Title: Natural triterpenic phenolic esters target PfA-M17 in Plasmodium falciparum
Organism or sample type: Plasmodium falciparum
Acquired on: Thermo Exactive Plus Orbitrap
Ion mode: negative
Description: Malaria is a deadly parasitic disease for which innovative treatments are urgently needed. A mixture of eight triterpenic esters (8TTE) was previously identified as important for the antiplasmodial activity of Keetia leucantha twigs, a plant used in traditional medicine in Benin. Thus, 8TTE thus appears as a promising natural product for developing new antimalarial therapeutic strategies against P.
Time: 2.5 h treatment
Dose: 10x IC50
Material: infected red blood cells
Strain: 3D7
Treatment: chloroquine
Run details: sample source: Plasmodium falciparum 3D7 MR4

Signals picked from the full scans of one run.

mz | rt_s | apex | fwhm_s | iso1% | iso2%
358.203 | 1150 | 1.7e6 | 6 | - | -
609.372 | 1150 | 1.5e6 | 6 | 33 | -
409.305 | 1150 | 1.3e6 | 7 | - | -
402.209 | 1150 | 1.1e6 | 6 | - | -
583.394 | 1150 | 7.7e5 | 7 | 35 | -
401.213 | 1150 | 5.1e5 | 4 | - | -
315.191 | 1151 | 2.1e6 | 5 | 16 | -
255.170 | 1151 | 5.8e5 | 7 | - | -
387.248 | 1151 | 5.6e5 | 12 | - | -
399.357 | 1151 | 4.4e5 | 15 | - | -
647.425 | 1151 | 4.0e5 | 3 | - | -
606.409 | 1152 | 1.8e6 | 4 | 36 | -
366.227 | 1152 | 1.5e6 | 16 | 23 | -
580.430 | 1152 | 1.3e6 | 6 | 36 | -
622.403 | 1152 | 5.3e5 | 6 | - | -
610.440 | 1152 | 1.4e6 | 7 | 34 | -
386.289 | 1152 | 7.6e5 | 6 | - | -
608.425 | 1152 | 6.6e5 | 11 | - | -
624.419 | 1152 | 6.1e5 | 10 | - | -
609.482 | 1152 | 5.5e5 | 3 | - | -
353.315 | 1152 | 5.3e5 | 16 | - | -
359.206 | 1152 | 5.0e5 | 9 | - | -
629.508 | 1152 | 5.0e5 | 4 | - | -
652.451 | 1152 | 4.5e5 | 11 | - | -
536.368 | 1152 | 4.1e5 | 4 | - | -
332.206 | 1152 | 3.8e5 | 4 | - | -
471.378 | 1152 | 3.6e5 | 8 | - | -
278.175 | 1153 | 3.7e6 | 6 | 20 | -
451.316 | 1153 | 5.1e5 | 6 | - | -
594.446 | 1153 | 4.7e5 | 10 | - | -
418.243 | 1153 | 3.9e5 | 4 | - | -
608.498 | 1153 | 3.7e5 | 4 | - | -
370.235 | 1153 | 3.5e5 | 3 | - | -
413.336 | 1153 | 3.4e5 | 19 | - | -
596.534 | 1153 | 3.3e6 | 4 | 39 | -
313.248 | 1153 | 3.0e6 | 5 | 20 | -
371.289 | 1153 | 2.8e6 | 5 | 23 | -
319.214 | 1153 | 2.3e6 | 4 | 16 | -
423.321 | 1153 | 2.1e6 | 12 | 24 | -
425.337 | 1153 | 2.1e6 | 5 | 25 | -
645.456 | 1153 | 2.0e6 | 3 | 36 | -
373.310 | 1153 | 1.9e6 | 6 | - | -
622.513 | 1153 | 1.7e6 | 4 | 37 | -
344.257 | 1153 | 1.1e6 | 5 | - | -
335.209 | 1153 | 1.0e6 | 9 | - | -
612.529 | 1153 | 8.5e5 | 4 | - | -
568.503 | 1153 | 7.9e5 | 6 | - | -
626.435 | 1153 | 7.8e5 | 6 | - | -
381.238 | 1153 | 7.6e5 | 29 | - | -
541.456 | 1153 | 7.5e5 | 4 | - | -
349.224 | 1153 | 6.9e5 | 4 | - | -
626.545 | 1153 | 6.6e5 | 3 | - | -
307.238 | 1153 | 6.2e5 | 5 | - | -
625.586 | 1153 | 5.7e5 | 3 | - | -
418.313 | 1153 | 5.6e5 | 4 | - | -
610.513 | 1153 | 5.4e5 | 3 | - | -
568.466 | 1153 | 5.0e5 | 3 | - | -
540.435 | 1153 | 4.7e5 | 3 | - | -
559.466 | 1153 | 3.9e5 | 3 | - | -
526.420 | 1153 | 3.7e5 | 4 | - | -
553.456 | 1153 | 3.3e5 | 7 | - | -
280.154 | 1153 | 3.3e5 | 6 | - | -
524.368 | 1153 | 3.2e5 | 6 | - | -
311.233 | 1154 | 1.9e6 | 9 | 27 | -
386.326 | 1154 | 1.7e6 | 6 | 24 | -
661.561 | 1154 | 1.3e6 | 3 | 33 | -
581.487 | 1154 | 1.1e6 | 4 | - | -
401.264 | 1154 | 1.1e6 | 7 | - | -
368.206 | 1154 | 9.3e5 | 6 | - | -
384.240 | 1154 | 6.6e5 | 2 | - | -
511.420 | 1154 | 6.5e5 | 3 | - | -
593.487 | 1154 | 6.1e5 | 7 | - | -
611.497 | 1154 | 4.2e5 | 7 | - | -
289.193 | 1154 | 3.7e5 | 2 | - | -
304.167 | 1154 | 3.6e5 | 2 | - | -
508.373 | 1154 | 3.5e5 | 3 | - | -
254.211 | 1154 | 3.4e5 | 8 | - | -
538.420 | 1154 | 3.2e5 | 3 | - | -
411.321 | 1154 | 3.2e5 | 3 | - | -
428.311 | 1154 | 2.6e6 | 5 | 27 | -
661.451 | 1154 | 2.2e6 | 4 | 43 | -
269.175 | 1154 | 1.7e6 | 7 | 17 | -
345.238 | 1154 | 1.4e6 | 20 | - | -
697.535 | 1154 | 1.2e6 | 4 | 41 | -
575.415 | 1154 | 1.2e6 | 4 | 28 | -
702.514 | 1154 | 1.1e6 | 4 | 42 | -
331.238 | 1154 | 8.3e5 | 5 | - | -
526.456 | 1154 | 4.3e5 | 8 | - | -
510.389 | 1155 | 3.2e6 | 4 | 29 | -
356.243 | 1155 | 2.4e6 | 21 | 21 | -
415.352 | 1155 | 5.7e5 | 8 | - | -
410.289 | 1155 | 5.6e5 | 5 | - | -
343.247 | 1155 | 4.7e5 | 7 | - | -
439.352 | 1155 | 4.3e5 | 13 | - | -
413.272 | 1155 | 3.4e5 | 3 | - | -
682.461 | 1155 | 3.3e5 | 3 | - | -
313.164 | 1155 | 1.8e6 | 6 | - | -
329.195 | 1155 | 1.8e6 | 6 | 21 | -
631.477 | 1155 | 1.7e6 | 4 | 38 | -
351.227 | 1155 | 9.6e5 | 13 | - | -
440.300 | 1155 | 7.1e5 | 5 | - | -
663.468 | 1155 | 6.9e5 | 4 | - | -
250.144 | 1155 | 6.3e5 | 7 | - | -
291.206 | 1155 | 4.7e5 | 7 | - | -
340.231 | 1155 | 4.3e5 | 6 | - | -
537.388 | 1156 | 2.8e6 | 4 | 33 | -
567.435 | 1156 | 2.8e6 | 6 | 32 | -
358.222 | 1156 | 2.6e6 | 24 | - | -
559.372 | 1156 | 2.3e6 | 4 | 32 | -
567.399 | 1156 | 1.7e6 | 6 | 35 | -
358.258 | 1156 | 1.1e6 | 6 | - | -
496.362 | 1156 | 8.8e5 | 4 | - | -
551.440 | 1156 | 7.6e5 | 4 | - | -
596.379 | 1156 | 6.6e5 | 3 | - | -
526.392 | 1156 | 5.6e5 | 6 | - | -
641.472 | 1156 | 3.9e5 | 3 | - | -
553.420 | 1157 | 3.4e6 | 4 | 31 | -
625.513 | 1157 | 3.2e6 | 4 | 39 | -
429.295 | 1157 | 3.2e6 | 9 | 22 | -
424.305 | 1157 | 3.2e6 | 6 | 29 | -
597.409 | 1157 | 2.3e6 | 8 | 33 | -
451.352 | 1157 | 2.0e6 | 7 | 26 | -
581.415 | 1157 | 1.8e6 | 7 | 33 | -
567.471 | 1157 | 1.8e6 | 6 | 34 | -
593.414 | 1157 | 1.5e6 | 6 | 31 | -
253.167 | 1157 | 1.0e6 | 4 | - | -
650.508 | 1157 | 9.3e5 | 5 | 35 | -
456.295 | 1157 | 8.9e5 | 6 | - | -
368.290 | 1157 | 8.1e5 | 7 | - | -
609.409 | 1157 | 7.6e5 | 9 | - | -
322.274 | 1157 | 6.8e5 | 5 | - | -
549.388 | 1157 | 6.6e5 | 5 | - | -
564.388 | 1157 | 5.9e5 | 4 | - | -
309.181 | 1157 | 4.5e5 | 6 | - | -
512.357 | 1157 | 4.3e5 | 4 | - | -
621.445 | 1157 | 3.2e5 | 2 | - | -
269.186 | 1157 | 2.5e6 | 5 | 16 | -
520.362 | 1157 | 2.4e6 | 4 | 35 | -
442.315 | 1157 | 1.3e6 | 7 | 26 | -
603.435 | 1157 | 1.3e6 | 4 | 38 | -
400.232 | 1157 | 1.3e6 | 7 | 23 | -
333.217 | 1157 | 9.3e5 | 6 | - | -
583.466 | 1157 | 8.4e5 | 6 | 38 | -
511.373 | 1157 | 8.3e5 | 11 | - | -
329.207 | 1157 | 6.2e5 | 6 | - | -
534.389 | 1157 | 5.3e5 | 6 | - | -
581.451 | 1157 | 5.0e5 | 4 | - | -
428.300 | 1157 | 4.7e5 | 6 | - | -
706.534 | 1157 | 3.9e5 | 5 | - | -
398.272 | 1157 | 3.9e5 | 18 | - | -
616.430 | 1157 | 3.6e5 | 2 | - | -
582.446 | 1158 | 3.2e6 | 7 | 36 | -
577.431 | 1158 | 3.1e6 | 4 | 37 | -
583.430 | 1158 | 2.7e6 | 5 | 32 | -
316.248 | 1158 | 2.5e6 | 6 | 18 | -
563.404 | 1158 | 2.1e6 | 4 | 29 | -
666.467 | 1158 | 1.5e6 | 4 | 34 | -
372.237 | 1158 | 1.2e6 | 10 | - | -
523.373 | 1158 | 1.1e6 | 6 | 27 | -
345.274 | 1158 | 1.1e6 | 10 | - | -
293.222 | 1158 | 9.0e5 | 6 | - | -
497.394 | 1158 | 7.0e5 | 7 | - | -
258.206 | 1158 | 6.7e5 | 7 | - | -
438.284 | 1158 | 5.4e5 | 6 | - | -
611.425 | 1158 | 5.1e5 | 7 | - | -
535.373 | 1158 | 4.6e5 | 4 | - | -
403.258 | 1158 | 4.6e5 | 6 | - | -
321.217 | 1158 | 4.1e5 | 11 | - | -
285.253 | 1158 | 3.4e5 | 7 | - | -
256.227 | 1158 | 9.0e5 | 6 | - | -
528.352 | 1158 | 6.7e5 | 3 | - | -
302.232 | 1158 | 6.0e5 | 7 | - | -
389.256 | 1158 | 4.9e5 | 5 | - | -
646.440 | 1158 | 4.9e5 | 5 | - | -
577.420 | 1158 | 4.3e5 | 6 | - | -
290.175 | 1158 | 4.2e5 | 5 | - | -
303.228 | 1158 | 3.5e5 | 3 | - | -
549.425 | 1158 | 3.4e5 | 2 | - | -
445.326 | 1158 | 3.4e5 | 3 | - | -
362.253 | 1158 | 3.3e5 | 3 | - | -
483.378 | 1159 | 8.0e5 | 4 | - | -
291.170 | 1159 | 5.4e5 | 6 | - | -
579.508 | 1159 | 4.4e5 | 3 | - | -
322.183 | 1159 | 3.3e5 | 3 | - | -
357.311 | 1160 | 1.3e6 | 7 | - | -
357.190 | 1160 | 7.9e5 | 6 | - | -
493.363 | 1160 | 6.6e5 | 8 | - | -
386.217 | 1160 | 5.2e5 | 9 | - | -
411.248 | 1160 | 4.9e5 | 40 | - | -
594.518 | 1160 | 3.9e5 | 3 | - | -
302.188 | 1160 | 3.7e5 | 3 | - | -
437.300 | 1160 | 3.3e5 | 6 | - | -
471.378 | 1160 | 3.3e5 | 5 | - | -
455.347 | 1160 | 3.2e5 | 6 | - | -
396.293 | 1161 | 2.3e6 | 17 | - | -
363.227 | 1161 | 2.3e6 | 5 | 23 | -
327.228 | 1161 | 2.1e6 | 20 | 17 | -
425.264 | 1161 | 1.6e6 | 5 | 24 | -
523.409 | 1161 | 8.5e5 | 4 | - | -
417.331 | 1161 | 8.0e5 | 7 | - | -
